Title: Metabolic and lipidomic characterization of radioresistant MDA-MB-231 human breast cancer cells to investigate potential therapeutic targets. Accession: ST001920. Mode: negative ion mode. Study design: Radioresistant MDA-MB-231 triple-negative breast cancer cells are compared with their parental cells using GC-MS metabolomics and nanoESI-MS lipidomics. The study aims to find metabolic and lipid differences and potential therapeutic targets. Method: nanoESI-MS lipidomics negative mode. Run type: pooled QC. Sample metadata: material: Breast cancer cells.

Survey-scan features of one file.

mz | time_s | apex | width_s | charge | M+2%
846.6 | 67 | 2.8e3 | 7 | 1 | -
511.0 | 67 | 5.7e3 | 8 | - | -
550.2 | 67 | 4.9e3 | 5 | - | -
721.5 | 67 | 4.0e3 | 13 | 1 | -
615.3 | 67 | 3.8e3 | 1 | - | -
1040.2 | 67 | 3.6e3 | 2 | 1 | -
589.4 | 67 | 3.6e3 | 5 | - | -
509.5 | 67 | 3.5e3 | 2 | - | -
580.2 | 67 | 5.0e3 | 11 | - | -
742.6 | 67 | 3.3e3 | 6 | - | -
1068.3 | 67 | 3.0e3 | 2 | 1 | -
790.4 | 67 | 5.5e3 | 6 | 1 | -
613.2 | 67 | 5.3e3 | 5 | - | -
589.1 | 67 | 5.2e3 | 11 | - | -
809.6 | 67 | 4.2e3 | 4 | - | -
886.2 | 67 | 3.9e3 | 1 | - | -
569.2 | 67 | 3.4e3 | 3 | - | -
595.2 | 67 | 6.6e3 | 3 | - | -
597.3 | 67 | 4.8e3 | 8 | - | -
631.0 | 67 | 4.2e3 | 9 | - | -
556.4 | 67 | 4.2e3 | 8 | - | -
1068.2 | 67 | 3.7e3 | 4 | - | -
576.4 | 67 | 3.7e3 | 1 | - | -
749.6 | 67 | 3.5e3 | 2 | - | -
722.4 | 67 | 3.2e3 | 4 | - | -
1014.5 | 67 | 3.2e3 | 5 | - | -
718.6 | 68 | 6.5e3 | 7 | 1 | -
509.3 | 68 | 5.7e3 | 4 | - | -
626.1 | 68 | 3.1e3 | 10 | - | -
774.7 | 68 | 3.0e3 | 2 | - | -
1041.8 | 68 | 2.9e3 | 4 | - | -
578.3 | 68 | 6.2e3 | 5 | - | -
540.4 | 68 | 3.4e3 | 1 | - | -
789.2 | 68 | 6.3e3 | 4 | - | -
805.6 | 68 | 4.3e3 | 7 | - | -
539.7 | 68 | 4.0e3 | 3 | - | -
1040.4 | 68 | 3.8e3 | 2 | - | -
818.0 | 68 | 3.8e3 | 2 | - | -
581.2 | 68 | 3.0e3 | 1 | - | -
568.2 | 68 | 7.3e3 | 5 | - | -
761.2 | 68 | 6.2e3 | 1 | - | -
806.5 | 68 | 4.0e3 | 3 | - | -
1064.0 | 68 | 3.0e3 | 6 | - | -
1063.7 | 68 | 3.0e3 | 12 | - | -
767.5 | 68 | 2.9e3 | 3 | - | -
509.1 | 68 | 6.8e3 | 8 | 1 | -
595.4 | 68 | 5.2e3 | 2 | - | -
1064.6 | 68 | 4.2e3 | 2 | - | -
836.7 | 68 | 4.2e3 | 2 | - | -
1064.2 | 68 | 3.6e3 | 21 | - | -
507.1 | 68 | 2.9e3 | 9 | - | -
508.3 | 68 | 3.6e3 | 9 | - | -
814.4 | 68 | 3.2e3 | 6 | - | -
617.9 | 68 | 3.1e3 | 2 | - | -
624.1 | 68 | 2.8e3 | 11 | - | -
886.5 | 68 | 7.2e3 | 9 | - | -
606.8 | 68 | 6.2e3 | 7 | - | -
538.3 | 68 | 4.7e3 | 1 | - | -
864.7 | 68 | 4.3e3 | 2 | - | -
833.3 | 68 | 3.5e3 | 1 | - | -
1012.5 | 68 | 3.4e3 | 16 | - | -
549.2 | 68 | 3.3e3 | 9 | - | -
835.6 | 69 | 5.7e3 | 4 | - | -
748.6 | 69 | 5.2e3 | 7 | - | -
861.6 | 69 | 4.6e3 | 3 | 1 | -
580.2 | 69 | 5.4e3 | 5 | - | -
764.5 | 69 | 3.4e3 | 5 | - | -
716.7 | 69 | 3.1e3 | 1 | - | -
640.9 | 69 | 3.0e3 | 1 | - | -
1068.7 | 69 | 3.0e3 | 3 | - | -
883.4 | 69 | 3.0e3 | 1 | - | -
808.1 | 69 | 7.0e3 | 16 | - | -
567.1 | 69 | 6.3e3 | 10 | - | -
775.6 | 69 | 3.8e3 | 7 | - | -
632.0 | 69 | 3.8e3 | 3 | - | -
762.4 | 69 | 3.6e3 | 3 | - | -
1084.0 | 69 | 3.2e3 | 2 | - | -
830.4 | 69 | 2.9e3 | 2 | - | -
857.6 | 69 | 2.8e3 | 3 | - | -
588.0 | 69 | 6.1e3 | 9 | - | -
808.8 | 69 | 5.9e3 | 13 | - | -
1038.7 | 69 | 3.7e3 | 10 | - | -
831.8 | 69 | 3.6e3 | 23 | - | -
762.2 | 69 | 3.6e3 | 8 | - | -
745.5 | 69 | 2.9e3 | 6 | - | -
548.1 | 69 | 2.8e3 | 9 | - | -
887.7 | 69 | 7.2e3 | 4 | - | -
606.6 | 69 | 5.8e3 | 2 | - | -
819.4 | 69 | 4.7e3 | 1 | 1 | -
804.4 | 69 | 2.9e3 | 7 | - | -
1066.8 | 69 | 4.1e3 | 8 | - | -
806.1 | 69 | 3.7e3 | 5 | - | -
1041.5 | 69 | 3.2e3 | 10 | - | -
577.3 | 69 | 3.2e3 | 2 | - | -
634.8 | 69 | 3.2e3 | 12 | - | -
577.3 | 69 | 3.8e3 | 11 | - | -
510.8 | 69 | 3.7e3 | 1 | - | -
835.1 | 69 | 3.3e3 | 1 | - | -
616.2 | 69 | 6.6e3 | 2 | 1 | -
784.5 | 69 | 5.0e3 | 12 | - | -
